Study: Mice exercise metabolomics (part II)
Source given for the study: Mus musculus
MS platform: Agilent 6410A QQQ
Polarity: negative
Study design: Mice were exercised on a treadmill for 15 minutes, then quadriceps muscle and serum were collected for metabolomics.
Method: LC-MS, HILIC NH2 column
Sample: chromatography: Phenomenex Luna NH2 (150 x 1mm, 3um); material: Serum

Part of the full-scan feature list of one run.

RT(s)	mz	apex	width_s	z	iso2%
30	175.046	1.4e4	9	-	-
82	248.974	6.5e3	43	-	-
93	675.487	7.5e3	6	1	-
93	629.495	4.9e3	9	1	43
93	682.588	4.4e3	8	-	-
94	600.513	5.9e4	9	1	40
94	598.499	5.7e3	9	1	-
95	564.536	1.1e4	8	1	11
95	699.519	1.0e4	8	1	-
95	653.531	8.4e3	5	1	-
95	651.516	6.5e3	9	1	-
95	725.534	5.7e3	8	1	-
95	679.544	5.6e3	5	-	-
95	572.482	4.5e3	7	1	45
96	624.557	3.3e4	7	1	13
96	336.328	2.3e4	8	1	4
96	372.304	5.6e3	9	1	41
96	165.042	5.5e3	7	1	-
96	435.289	5.3e3	6	1	56
97	59.015	1.8e4	8	1	-
97	396.348	1.0e4	7	1	-
97	223.029	7.0e3	7	1	12
97	157.124	6.3e3	11	1	-
98	417.322	9.3e3	8	1	-
98	242.179	6.9e3	6	1	-
98	239.062	6.7e3	6	-	-
98	461.291	6.2e3	6	1	-
98	426.359	4.5e3	7	-	-
98	415.306	4.2e3	7	1	-
99	389.291	6.4e3	8	1	-
100	840.552	8.3e4	6	1	70
100	816.554	2.9e4	10	-	-
101	864.578	2.5e5	4	1	44
101	892.605	2.4e4	5	1	37
101	844.578	1.7e4	4	1	-
101	890.588	1.4e4	5	1	-
101	850.568	1.2e4	6	1	39
101	862.560	9.3e3	6	1	-
101	888.575	9.1e3	5	1	-
101	838.548	8.6e3	5	1	-
101	848.587	6.5e3	7	1	-
101	846.597	4.9e3	5	1	-
101	878.594	4.2e3	6	1	-
102	792.556	2.2e4	6	-	-
102	790.555	1.9e4	4	1	-
102	445.188	5.6e3	5	1	-
102	814.545	5.5e3	4	-	-
104	602.311	5.3e3	11	1	62
104	626.347	4.0e3	14	1	-
105	530.303	8.4e3	11	1	39
105	554.345	7.8e3	12	1	-
105	556.325	7.4e3	10	1	43
106	175.046	1.7e4	10	-	-
109	247.043	1.2e4	9	1	37
110	966.001	9.6e3	21	-	-
112	762.519	4.7e3	4	-	-
112	746.507	4.0e3	14	1	-
113	313.081	4.3e3	28	-	-
113	412.343	4.2e3	21	-	-
116	372.304	6.2e3	13	-	-
117	790.558	2.7e4	12	1	-
117	890.588	1.5e4	12	1	-
117	850.567	1.5e4	12	1	38
117	888.576	8.5e3	13	1	-
117	764.543	6.0e3	13	-	-
117	242.177	5.2e3	20	1	-
117	765.556	5.0e3	13	-	-
117	435.288	4.0e3	15	-	-
117	761.581	4.0e3	11	-	-
118	864.577	2.7e5	11	1	45
118	840.562	1.1e5	12	1	-
118	818.586	8.2e4	11	1	30
118	600.512	7.1e4	15	1	37
118	816.567	5.3e4	12	1	-
118	892.606	3.6e4	9	1	36
118	792.564	3.3e4	12	1	-
118	844.591	2.2e4	7	1	-
118	794.551	2.0e4	15	1	29
118	789.610	1.3e4	9	-	-
118	396.348	1.3e4	15	1	-
118	846.611	1.0e4	13	1	-
118	836.546	9.6e3	15	1	96
118	848.592	9.4e3	10	1	-
118	862.561	9.0e3	13	1	-
118	766.532	7.3e3	15	1	77
118	804.571	7.3e3	13	1	50
118	684.596	6.3e3	14	-	-
118	389.291	6.1e3	20	1	-
118	814.549	6.0e3	11	1	-
118	826.558	5.6e3	14	1	45
118	878.592	5.3e3	12	1	-
118	572.482	4.6e3	16	1	38
118	598.500	4.6e3	16	-	-
118	629.499	4.3e3	12	-	-
118	610.542	4.3e3	16	1	24
118	788.538	4.1e3	14	-	-
119	564.537	3.4e4	13	1	10
119	59.015	2.6e4	17	1	-
119	653.534	2.0e4	13	1	26
119	699.519	1.6e4	13	1	-
119	281.249	1.2e4	12	-	-
119	679.550	1.2e4	13	-	-
119	677.533	1.1e4	12	1	-
119	651.520	1.1e4	15	1	-
119	682.589	9.6e3	14	1	-
119	417.322	9.4e3	19	1	8
119	706.634	9.2e3	14	1	-
119	703.549	8.0e3	10	-	-
119	725.535	7.2e3	15	1	-
119	680.572	6.6e3	13	-	-
119	675.509	5.8e3	14	1	-
119	596.527	5.1e3	16	1	-
119	681.572	4.8e3	13	-	-
119	309.225	4.7e3	11	1	-
119	826.670	4.2e3	12	1	33
120	624.557	6.2e4	16	1	11
120	255.233	2.0e4	17	-	-
120	627.522	9.9e3	15	1	-
120	283.264	8.5e3	17	1	-
120	701.531	8.1e3	15	1	-
120	880.576	7.5e3	12	1	-
120	727.551	7.3e3	11	1	-
120	279.233	5.9e3	13	-	-
120	622.542	5.1e3	16	1	-
120	646.614	4.8e3	13	1	-
120	461.291	4.7e3	24	-	-
120	708.648	4.4e3	13	1	19
121	165.043	5.0e3	34	1	-
122	336.328	9.3e4	14	1	-
122	239.061	7.5e3	33	-	-
122	473.219	7.2e3	28	1	-
122	223.029	5.8e3	34	-	-
122	165.041	4.8e3	18	1	-
123	445.187	1.7e4	30	-	-
127	446.191	4.8e3	31	1	-
135	955.974	5.4e4	11	1	33
135	978.979	1.0e4	5	-	-
135	805.986	7.7e3	19	1	-
135	119.036	6.2e3	6	-	-
141	844.557	4.0e3	8	1	-
144	996.013	1.3e4	11	-	-
144	119.036	7.5e3	10	-	-
145	955.974	5.6e4	10	1	-
147	235.181	7.4e3	7	-	-
148	957.971	1.8e4	9	-	-
149	233.154	4.9e3	6	-	-
150	626.346	1.9e4	5	1	35
150	121.041	1.1e4	31	-	-
150	582.376	9.7e3	6	-	-
150	826.674	8.5e3	4	1	-
150	264.160	8.3e3	5	-	-
150	798.642	6.2e3	6	-	-
150	848.601	6.1e3	5	1	-
150	604.314	5.4e3	5	1	19
150	888.576	5.3e3	5	1	-
151	864.577	1.7e5	5	1	39
151	818.585	6.5e4	5	1	-
151	816.565	4.7e4	4	-	-
151	554.345	3.3e4	5	1	-
151	794.556	2.4e4	12	1	33
151	804.561	2.1e4	8	1	28
151	892.606	1.8e4	5	1	37
151	530.301	1.3e4	5	1	33
151	556.326	1.1e4	5	1	38
151	890.589	9.1e3	5	1	-
151	850.570	8.8e3	5	1	-
151	580.353	6.5e3	4	1	-
151	578.334	5.7e3	5	-	-
151	847.639	5.2e3	6	-	-
151	863.559	4.9e3	4	-	-
151	480.309	4.3e3	5	-	-
152	802.565	9.0e3	10	-	-
152	814.542	7.5e3	9	1	-
152	582.373	5.2e3	6	-	-
153	836.526	5.6e4	6	1	-
153	838.539	4.3e4	7	1	-
153	834.516	1.0e4	6	1	-
154	790.541	1.4e6	7	1	18
154	788.525	3.3e5	7	1	-
154	774.545	3.0e5	7	1	29
154	772.530	2.0e5	7	1	-
154	770.518	2.5e4	6	1	-
154	812.524	1.3e4	7	1	-
154	810.509	1.2e4	6	1	-
155	762.511	8.7e5	6	1	22
155	746.515	6.3e5	6	1	28
155	786.510	1.5e5	6	1	-
155	766.540	1.4e5	7	1	15
155	760.513	4.0e4	6	-	-
155	327.234	1.0e4	7	1	-
155	784.494	8.5e3	6	1	-
156	738.509	4.2e4	6	1	-
156	722.514	3.8e4	6	1	26
156	742.539	3.3e4	8	1	32
156	726.544	2.3e4	8	1	-
156	740.522	1.7e4	7	1	-
156	728.557	1.3e4	9	1	15
156	698.513	6.3e3	7	1	-
156	734.484	5.8e3	6	1	-
156	720.499	4.4e3	6	1	-
